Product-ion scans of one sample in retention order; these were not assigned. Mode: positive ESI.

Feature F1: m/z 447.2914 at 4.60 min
131.080	3
135.115	2
150.092	3
160.037	2
161.058	3
163.021	3
167.070	2
182.075	3
183.060	2
228.126	2
231.098	2
233.075	3
234.080	3
241.035	3
249.104	3
265.138	3
267.051	2
271.075	2
281.181	2
285.104	2
293.063	2
304.156	2
311.078	3
323.089	3
353.074	3
375.016	2
384.185	2
447.290	100

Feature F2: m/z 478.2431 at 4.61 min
107.045	5
121.087	5
146.050	5
170.035	5
174.070	5
197.059	5
199.066	7
211.070	11
212.086	6
227.068	5
233.076	6
233.149	6
239.104	5
249.053	5
249.140	11
251.159	100
252.163	18
265.137	10
267.122	8
281.148	13
289.097	9
295.096	6
297.151	9
298.149	8
334.092	5
337.104	7
475.249	5
478.249	5

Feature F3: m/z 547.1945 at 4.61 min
233.076	19
321.171	5
337.102	100
338.105	16

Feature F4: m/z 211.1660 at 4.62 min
76.925	11
77.032	6
81.065	6
91.050	19
92.048	7
97.987	7
105.029	100
105.065	18
109.060	7
116.954	7
117.064	18
131.078	7
135.047	6
135.103	8
139.002	7
147.109	6
149.058	27
150.061	7
170.013	7
173.064	7
185.029	7
199.036	9

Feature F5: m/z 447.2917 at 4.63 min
119.026	6
147.043	8
149.016	7
149.058	8
151.035	7
151.079	6
159.074	6
163.041	7
179.067	8
186.035	8
189.132	7
199.119	8
205.084	10
227.067	7
227.122	7
233.085	6
284.086	7
292.043	7
295.151	6
300.166	6
306.971	7
333.146	6
334.094	6
371.144	7
375.151	7
389.171	9
407.058	8
447.291	100

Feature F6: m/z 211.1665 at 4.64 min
77.033	30
91.050	20
97.062	10
105.028	100
105.068	14
106.031	5
106.067	9
107.044	8
115.995	6
119.080	8
123.039	9
124.042	8
125.087	10
131.085	6
133.003	7
134.101	11
136.079	6
149.056	12
150.951	6
173.072	6
183.000	7
209.062	8

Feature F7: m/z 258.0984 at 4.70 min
105.029	100
106.031	22
127.034	8
155.081	5
160.989	7
163.073	49
164.073	15
197.011	8
215.020	15
215.085	6

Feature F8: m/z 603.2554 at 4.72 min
123.039	5
261.105	21
337.106	5
365.134	100
365.191	5
366.134	26

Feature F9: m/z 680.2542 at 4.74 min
337.102	43
338.106	12
365.133	100
366.136	29

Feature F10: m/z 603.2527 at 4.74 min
261.107	20
262.111	6
365.133	100
366.138	21

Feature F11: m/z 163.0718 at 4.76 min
77.032	51
105.030	100
105.053	4
106.033	12

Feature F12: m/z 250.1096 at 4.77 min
81.014	7
105.029	96
106.035	10
106.081	7
124.084	7
135.025	12
135.049	22
136.044	11
137.045	8
155.078	7
163.022	15
163.070	12
173.014	8
173.064	9
175.075	11
181.031	27
199.043	100
200.047	39
201.035	22
203.053	15
205.053	8
215.021	7
221.061	40
222.062	7
235.038	12
239.072	47
240.071	28
241.071	20

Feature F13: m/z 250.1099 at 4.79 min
105.029	100
117.038	11
119.033	16
131.015	7
133.033	11
134.030	9
135.046	18
137.041	10
163.019	29
163.070	15
175.106	7
179.033	7
181.034	56
183.028	19
184.044	7
199.041	72
200.043	16
201.034	9
202.040	10
203.051	9
207.123	7
215.015	13
221.059	26
222.069	23
239.074	69
240.081	33
241.070	7
246.910	7

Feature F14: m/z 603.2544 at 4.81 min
261.107	24
365.133	100
366.137	21

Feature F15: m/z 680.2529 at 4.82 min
337.101	36
338.106	13
365.134	100
366.138	26

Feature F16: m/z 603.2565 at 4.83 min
261.108	24
365.134	100
366.138	25

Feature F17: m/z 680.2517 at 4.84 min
337.102	42
338.106	11
365.134	100
366.139	18

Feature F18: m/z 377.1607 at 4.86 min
105.028	15
145.064	5
160.987	12
178.998	7
191.059	7
197.008	16
197.081	35
206.086	12
209.066	9
215.021	46
233.033	7
237.041	4
255.052	4
258.099	100
277.071	22
289.131	5
295.082	54
296.088	9
313.095	37

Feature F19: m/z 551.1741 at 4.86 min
160.985	6
178.995	14
184.070	9
197.010	30
198.013	6
215.021	59
216.021	7
217.025	5
258.095	6
261.108	16
277.072	34
280.072	5
295.082	74
295.146	9
296.086	7
304.090	6
313.050	28
313.094	100
314.101	15
315.084	5
331.060	65
331.101	6
332.060	19
333.055	24
334.059	8
399.124	5
417.128	9
515.190	6

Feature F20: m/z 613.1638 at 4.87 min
215.018	5
253.004	7
261.114	4
271.016	13
279.109	5
289.025	12
295.082	15
313.094	8
323.085	7
329.084	10
360.207	4
373.104	4
373.196	8
375.041	59
375.169	9
376.047	6
391.075	4
393.050	100
394.056	17
395.046	6

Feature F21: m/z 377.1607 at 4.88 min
105.029	25
136.060	4
145.067	6
160.989	7
178.998	6
191.058	5
197.009	16
197.081	34
206.084	8
209.064	15
215.020	52
216.026	5
233.034	6
237.042	6
255.055	5
258.099	100
259.101	7
277.072	17
278.076	5
289.136	4
295.083	53
296.084	6
313.094	24
314.094	5

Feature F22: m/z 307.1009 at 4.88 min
77.031	10
95.015	7
100.964	7
105.029	21
126.947	7
127.069	10
147.979	7
160.983	8
162.025	8
163.019	17
164.018	7
177.094	6
181.030	31
182.052	9
197.012	6
198.010	8
199.043	100
200.042	15
221.060	15
222.042	8
222.060	9
233.035	6
239.071	21
240.077	8
241.075	9
243.113	10
261.094	7
289.175	7

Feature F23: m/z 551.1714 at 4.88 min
137.098	9
160.986	18
169.121	10
197.008	23
215.020	72
216.022	12
224.091	7
225.060	7
233.033	12
261.113	15
265.107	7
277.070	21
295.083	75
296.085	11
300.116	7
311.055	9
313.051	28
313.097	62
315.106	10
328.113	7
331.060	100
332.058	21
333.053	13
371.260	8
399.108	16
406.115	7
515.198	7
549.370	11

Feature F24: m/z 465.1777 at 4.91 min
99.041	9
127.073	12
160.986	39
179.000	22
181.048	8
182.038	9
197.009	26
197.925	9
215.019	100
216.023	18
216.119	9
237.039	9
241.117	10
245.064	8
247.089	9
247.261	9
261.106	10
267.096	8
269.102	11
277.071	10
282.133	8
293.042	11
295.084	14
296.088	16
313.096	30
387.206	19
447.163	8
463.258	16

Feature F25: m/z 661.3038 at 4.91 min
173.113	8
181.046	100
182.048	5
195.135	10
199.056	7
213.144	8
277.213	6
295.229	4
325.088	10
343.105	7

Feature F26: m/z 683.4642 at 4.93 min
337.103	10
338.108	5
352.215	5
353.226	100
354.230	19
365.135	18
366.137	24
369.191	7
371.228	19
372.230	4
387.205	5

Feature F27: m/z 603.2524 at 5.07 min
259.094	17
261.106	17
337.103	10
365.134	100
366.136	26
367.143	6

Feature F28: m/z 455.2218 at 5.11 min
149.056	9
152.054	5
157.069	5
167.068	5
171.104	5
172.962	5
189.110	9
195.057	6
203.102	5
211.087	22
229.091	13
234.151	6
237.092	8
243.079	6
247.099	16
248.093	5
250.067	5
255.103	6
261.063	5
267.138	6
285.117	15
286.118	15
326.973	6
331.037	5
419.195	5
435.062	7
453.163	6
455.224	100

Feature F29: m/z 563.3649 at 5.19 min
112.083	9
141.098	12
149.056	9
177.052	11
189.083	8
213.098	10
215.096	8
218.125	8
219.143	11
236.904	8
249.142	22
251.125	16
253.106	10
254.132	11
281.130	12
291.163	9
295.142	8
323.182	11
337.102	100
338.107	18
365.131	11
379.015	8
391.003	8
447.263	9
472.191	8
506.317	9
546.346	8
561.339	18

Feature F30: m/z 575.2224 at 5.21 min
261.107	58
262.109	4
337.102	100
338.109	23
365.136	39
366.138	14

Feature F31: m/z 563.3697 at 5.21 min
107.045	2
127.071	2
132.983	2
177.156	2
179.038	2
181.113	2
213.086	2
233.078	3
235.124	2
239.981	2
251.122	3
261.107	2
265.089	2
273.109	2
337.103	20
337.210	3
338.102	4
339.128	2
351.214	5
361.117	4
366.148	3
383.110	2
434.033	2
447.272	2
449.283	3
515.793	2
561.339	10
563.372	100

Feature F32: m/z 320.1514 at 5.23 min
107.045	100
108.048	14
133.062	8
135.078	4
147.077	12
161.057	14
170.064	18
179.069	4
189.122	5
233.080	5
249.076	5
251.090	7
267.089	17
269.099	6

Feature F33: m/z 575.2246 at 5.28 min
261.107	43
262.111	7
337.101	100
338.105	16
365.134	46
366.137	5

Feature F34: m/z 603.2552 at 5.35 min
102.086	4
261.108	21
262.111	4
337.103	13
365.133	100
366.135	14
397.202	4
600.352	4

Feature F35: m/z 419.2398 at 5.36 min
81.064	7
105.033	9
116.982	5
161.096	7
165.046	8
165.089	6
178.126	6
179.101	7
187.028	6
187.111	6
197.068	5
249.060	7
252.089	7
265.138	6
293.208	5
339.210	7
343.220	5
361.236	21
362.227	5
367.172	5
383.085	5
385.198	5
399.057	5
399.080	5
399.142	6
417.222	11
417.307	5
419.237	100

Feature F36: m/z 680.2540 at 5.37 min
337.103	41
338.106	11
365.133	100
366.139	24
367.137	5

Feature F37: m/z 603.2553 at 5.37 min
151.075	5
261.108	24
262.111	12
337.103	20
365.134	100
365.309	5
366.137	31
367.139	8
428.783	5
481.983	4
505.209	4

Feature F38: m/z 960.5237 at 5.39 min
127.041	11
131.079	9
141.015	29
163.055	39
165.090	10
203.169	12
207.172	10
227.138	9
247.212	10
255.144	9
315.266	14
321.079	15
329.297	10
383.328	20
405.350	13
406.342	9
423.360	93
424.362	17
425.371	16
441.370	100
442.375	53
443.377	10
483.142	9
599.396	40
600.399	10
617.408	16
797.447	10
841.027	9

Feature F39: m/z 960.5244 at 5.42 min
115.049	8
163.063	7
177.032	8
195.089	7
195.170	7
241.126	9
285.164	7
321.077	7
337.106	10
339.097	10
357.232	11
365.208	8
373.229	8
377.222	8
385.231	8
405.351	9
423.360	37
424.361	31
439.761	9
441.371	100
442.373	30
443.379	11
454.260	7
504.773	7
550.653	7
599.389	16
600.397	11
677.466	7

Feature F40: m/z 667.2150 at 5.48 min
227.142	4
337.103	47
338.107	11
353.097	100
354.100	20
549.231	5
609.249	12

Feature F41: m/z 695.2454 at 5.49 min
337.104	7
353.097	81
354.101	27
365.133	100
366.136	23

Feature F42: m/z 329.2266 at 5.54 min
105.029	67
109.097	7
121.024	47
149.056	100
165.051	20
171.067	4
329.225	6

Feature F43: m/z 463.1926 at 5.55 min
133.098	4
135.003	4
141.017	4
145.095	4
180.093	4
195.130	4
211.087	4
224.913	4
225.106	4
233.078	11
271.115	4
285.158	4
295.075	5
305.139	5
320.102	4
327.699	4
336.194	4
347.108	30
348.109	6
350.830	4
366.135	5
371.048	5
373.231	4
402.228	4
405.048	4
461.246	6
461.283	5
463.193	100

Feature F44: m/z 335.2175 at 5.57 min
97.987	11
105.030	90
106.033	12
128.056	10
131.046	10
133.102	13
134.008	13
143.117	8
143.990	8
149.056	100
150.058	25
151.042	8
151.065	15
158.923	6
178.070	7
193.157	9
203.056	11
212.104	7
216.022	7
221.022	8
253.169	8
271.111	7
279.221	7
285.068	6
286.171	8
291.251	9
333.251	12
335.221	28

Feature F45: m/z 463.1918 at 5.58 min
105.029	3
109.061	3
135.113	3
143.067	3
149.056	3
156.067	3
165.073	3
210.096	3
215.017	4
224.124	3
227.131	3
228.101	3
228.134	3
240.085	3
247.134	3
258.173	3
263.064	3
285.064	3
293.058	3
331.201	3
335.067	3
347.109	31
348.113	10
372.089	3
403.209	4
405.206	3
461.298	9
463.192	100

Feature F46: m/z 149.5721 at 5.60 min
77.033	23
91.051	8
105.028	100
120.077	5
134.094	29
135.101	34
136.105	9

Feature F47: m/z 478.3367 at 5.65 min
105.028	6
135.115	5
159.042	5
201.039	5
205.043	4
205.126	5
222.120	4
230.245	5
232.874	5
233.078	100
233.146	9
234.077	14
237.104	5
238.147	5
242.124	7
245.090	5
251.138	5
267.046	8
269.135	19
269.194	5
296.245	6
298.271	6
312.802	5
316.287	13
332.014	5
345.213	5
373.075	8
383.268	5

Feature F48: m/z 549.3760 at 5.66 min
121.098	4
151.075	5
212.029	4
233.078	9
269.135	12
279.027	4
305.173	5
305.208	11
337.103	100
338.108	10
339.105	9
407.058	4
421.304	4
489.315	4
547.357	23
549.374	34

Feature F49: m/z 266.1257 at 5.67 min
89.019	100
99.001	22
106.029	7
110.970	11
117.000	8
117.016	21
126.964	18
130.074	8
137.011	8
138.066	7
146.991	13
147.024	8
149.046	13
155.065	32
162.982	13
165.003	11
165.034	8
167.055	10
172.974	13
183.028	26
201.041	19
207.144	8
208.989	10
219.051	41
220.050	9
221.066	16
237.062	26
239.074	7

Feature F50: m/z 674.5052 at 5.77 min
100.033	9
105.033	12
106.034	9
121.059	8
133.083	14
149.056	45
163.071	52
164.076	9
175.132	7
177.104	9
177.129	11
189.126	8
209.149	11
253.165	8
273.171	8
283.095	8
310.175	8
313.280	8
333.200	16
337.107	40
341.112	8
348.178	8
359.140	8
365.137	100
366.139	13
369.227	11
445.188	7
468.258	8

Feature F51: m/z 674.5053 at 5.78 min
117.086	43
123.060	7
149.055	27
163.073	53
164.076	14
171.110	7
175.107	7
175.130	23
195.126	6
233.173	12
245.140	7
245.175	7
253.152	10
279.237	8
316.127	8
333.195	15
335.182	11
335.213	8
337.103	100
337.152	6
343.150	21
359.148	10
361.228	7
365.132	88
366.139	19
563.195	7
672.293	7
674.498	7

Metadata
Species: Homo sapiens
Mass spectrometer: maXis
Study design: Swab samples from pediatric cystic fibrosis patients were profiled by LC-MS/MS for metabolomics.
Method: maXis LC-MS/MS
Clinical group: pediatric cystic fibrosis
Data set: Pediatric CF samples
